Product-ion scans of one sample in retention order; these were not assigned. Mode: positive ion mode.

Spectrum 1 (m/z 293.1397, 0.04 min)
119.086 (400), 133.102 (312), 145.102 (374), 159.081 (286), 159.117 (453), 161.096 (277), 173.096 (305), 173.133 (325), 187.112 (467), 201.128 (416), 215.108 (332), 219.138 (321), 229.122 (568), 233.117 (373), 247.133 (585), 275.129 (567), 275.161 (421), 293.144 (999)

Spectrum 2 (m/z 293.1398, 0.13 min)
105.070 (448), 107.086 (467), 119.086 (520), 145.101 (640), 157.102 (439), 159.117 (715), 173.097 (452), 173.132 (431), 187.112 (587), 201.128 (498), 215.107 (547), 219.138 (459), 229.123 (843), 233.116 (473), 247.133 (922), 257.117 (487), 275.129 (999), 275.165 (586)

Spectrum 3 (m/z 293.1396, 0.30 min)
105.070 (290), 119.086 (299), 145.101 (311), 157.102 (304), 159.117 (524), 173.096 (397), 173.133 (290), 187.112 (429), 201.127 (373), 205.123 (296), 215.108 (320), 219.102 (325), 229.123 (549), 233.117 (333), 247.133 (559), 275.129 (647), 275.165 (378), 293.143 (999)

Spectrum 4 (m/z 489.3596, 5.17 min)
80.948 (24), 89.060 (63), 126.113 (26), 133.087 (29), 151.097 (44), 319.285 (175), 364.344 (999), 371.165 (71), 409.373 (67)

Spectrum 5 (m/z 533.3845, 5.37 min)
85.101 (20), 89.060 (139), 107.071 (11), 133.086 (82), 177.113 (21), 195.123 (82), 257.248 (20), 363.311 (564), 371.165 (19), 407.339 (16), 408.371 (999), 453.398 (118), 453.457 (11)

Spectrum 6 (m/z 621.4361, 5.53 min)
75.984 (15), 85.101 (37), 89.060 (285), 91.890 (41), 96.097 (16), 100.112 (36), 133.086 (210), 177.112 (63), 257.248 (36), 283.176 (80), 301.274 (19), 327.201 (17), 450.082 (17), 451.363 (325), 468.515 (15), 496.422 (999), 497.423 (18), 541.452 (100)

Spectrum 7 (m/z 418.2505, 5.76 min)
83.049 (65), 101.060 (210), 111.044 (448), 129.055 (550), 147.065 (342), 183.102 (247), 198.866 (26), 201.112 (999), 202.101 (26), 220.206 (26), 255.160 (52), 261.219 (108), 278.168 (25), 311.150 (51), 329.159 (108), 365.120 (28), 373.202 (375), 401.218 (326)

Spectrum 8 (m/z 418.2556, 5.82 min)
81.025 (27), 83.050 (51), 101.060 (223), 111.044 (484), 123.868 (22), 129.055 (506), 134.994 (24), 147.065 (327), 183.102 (246), 201.112 (999), 251.729 (23), 255.161 (52), 261.220 (264), 311.152 (31), 329.161 (118), 341.178 (48), 373.202 (832), 401.218 (371)

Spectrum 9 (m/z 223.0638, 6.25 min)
99.920 (135), 137.096 (178), 149.024 (341), 170.958 (152), 177.113 (180), 193.888 (185), 195.102 (181), 223.064 (999)

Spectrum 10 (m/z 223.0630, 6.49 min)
95.970 (251), 135.118 (284), 149.024 (756), 163.112 (265), 177.113 (414), 205.123 (301), 223.064 (999)

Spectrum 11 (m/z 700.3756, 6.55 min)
83.050 (310), 175.016 (147), 181.026 (441), 227.047 (150), 237.079 (52), 257.057 (73), 283.110 (152), 313.121 (542), 369.184 (343), 439.661 (37), 487.129 (133), 543.191 (608), 599.256 (535), 655.318 (999)

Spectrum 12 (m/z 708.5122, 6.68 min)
207.117 (18), 327.080 (68), 383.141 (285), 439.203 (562), 495.267 (999), 495.341 (32), 551.329 (464), 607.393 (440), 663.455 (380)

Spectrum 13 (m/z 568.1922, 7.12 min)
91.058 (433), 149.045 (90), 167.056 (196), 223.064 (298), 225.043 (206), 237.080 (848), 281.052 (112), 283.032 (62), 285.010 (345), 299.062 (999), 303.020 (56), 344.977 (117), 355.070 (629), 359.029 (118), 371.102 (205), 373.081 (66), 415.037 (86), 443.333 (57)

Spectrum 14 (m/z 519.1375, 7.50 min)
91.057 (208), 94.973 (11), 149.045 (188), 167.056 (325), 221.084 (25), 223.064 (36), 225.044 (67), 239.096 (77), 267.000 (19), 281.052 (103), 283.031 (125), 285.009 (12), 299.062 (999), 326.969 (12), 342.999 (13), 344.977 (206), 359.031 (72), 415.039 (86)

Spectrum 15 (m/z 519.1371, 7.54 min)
91.058 (220), 149.045 (215), 167.056 (336), 221.085 (36), 223.064 (34), 225.044 (60), 227.022 (11), 239.095 (72), 267.000 (26), 281.051 (115), 283.031 (105), 285.009 (12), 299.062 (999), 326.968 (12), 342.997 (12), 344.977 (234), 359.029 (84), 415.037 (101)

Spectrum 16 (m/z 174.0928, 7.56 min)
92.037 (340), 93.045 (12), 94.053 (8), 96.032 (11), 106.053 (49), 107.048 (15), 110.048 (13), 111.055 (95), 121.064 (10), 132.056 (42), 133.064 (327), 134.071 (30), 136.051 (11), 147.067 (8), 147.079 (63), 159.066 (14), 165.054 (7), 174.090 (999)

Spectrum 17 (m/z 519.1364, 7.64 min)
91.058 (264), 149.045 (246), 167.056 (346), 221.085 (31), 223.064 (31), 225.043 (72), 227.022 (15), 239.095 (80), 266.999 (28), 281.051 (105), 283.031 (127), 299.062 (999), 326.966 (11), 341.018 (12), 342.998 (11), 344.977 (229), 359.029 (76), 415.037 (102)

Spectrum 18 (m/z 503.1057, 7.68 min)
91.058 (254), 149.045 (320), 167.056 (474), 183.992 (48), 239.096 (102), 281.052 (102), 283.031 (123), 299.062 (999), 344.977 (302), 359.027 (125), 415.037 (177)

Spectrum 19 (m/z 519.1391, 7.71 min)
91.057 (209), 149.045 (212), 167.056 (340), 221.085 (34), 223.064 (56), 225.044 (54), 227.022 (14), 239.095 (91), 267.000 (20), 281.051 (143), 283.031 (113), 299.062 (999), 326.965 (14), 341.019 (12), 342.996 (12), 344.977 (233), 359.028 (97), 415.037 (106)

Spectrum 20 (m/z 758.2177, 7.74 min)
91.057 (204), 149.045 (154), 167.056 (316), 221.084 (89), 225.043 (199), 239.096 (139), 281.052 (108), 283.030 (51), 285.010 (63), 299.062 (999), 324.987 (36), 341.019 (36), 344.977 (100), 355.071 (163), 359.029 (320), 415.036 (147), 429.089 (110), 626.618 (34)

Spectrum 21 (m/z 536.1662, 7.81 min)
91.057 (124), 149.045 (180), 167.056 (276), 221.085 (29), 223.064 (48), 225.043 (47), 227.023 (11), 239.095 (77), 281.051 (127), 283.031 (53), 297.082 (13), 299.062 (999), 344.977 (149), 359.029 (100), 415.037 (148), 503.107 (61)

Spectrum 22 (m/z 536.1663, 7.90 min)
91.057 (138), 149.045 (190), 167.056 (287), 221.085 (30), 223.064 (45), 225.043 (48), 227.023 (14), 239.095 (85), 281.051 (122), 283.031 (74), 299.062 (999), 344.977 (172), 359.029 (95), 415.037 (147), 503.108 (57), 519.139 (12)

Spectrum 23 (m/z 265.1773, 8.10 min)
80.948 (35), 82.945 (61), 124.087 (200), 148.087 (206), 165.114 (260), 166.097 (110), 187.112 (28), 190.989 (107), 191.070 (44), 200.973 (202), 205.123 (29), 206.140 (437), 207.124 (460), 218.984 (999), 219.006 (26), 242.000 (97), 247.134 (57), 265.180 (27)

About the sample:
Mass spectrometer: Q Exactive
Study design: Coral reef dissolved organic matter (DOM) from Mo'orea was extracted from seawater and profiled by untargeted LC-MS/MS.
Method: Q Exactive LC-MS/MS, PPL extract
Run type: blank
Data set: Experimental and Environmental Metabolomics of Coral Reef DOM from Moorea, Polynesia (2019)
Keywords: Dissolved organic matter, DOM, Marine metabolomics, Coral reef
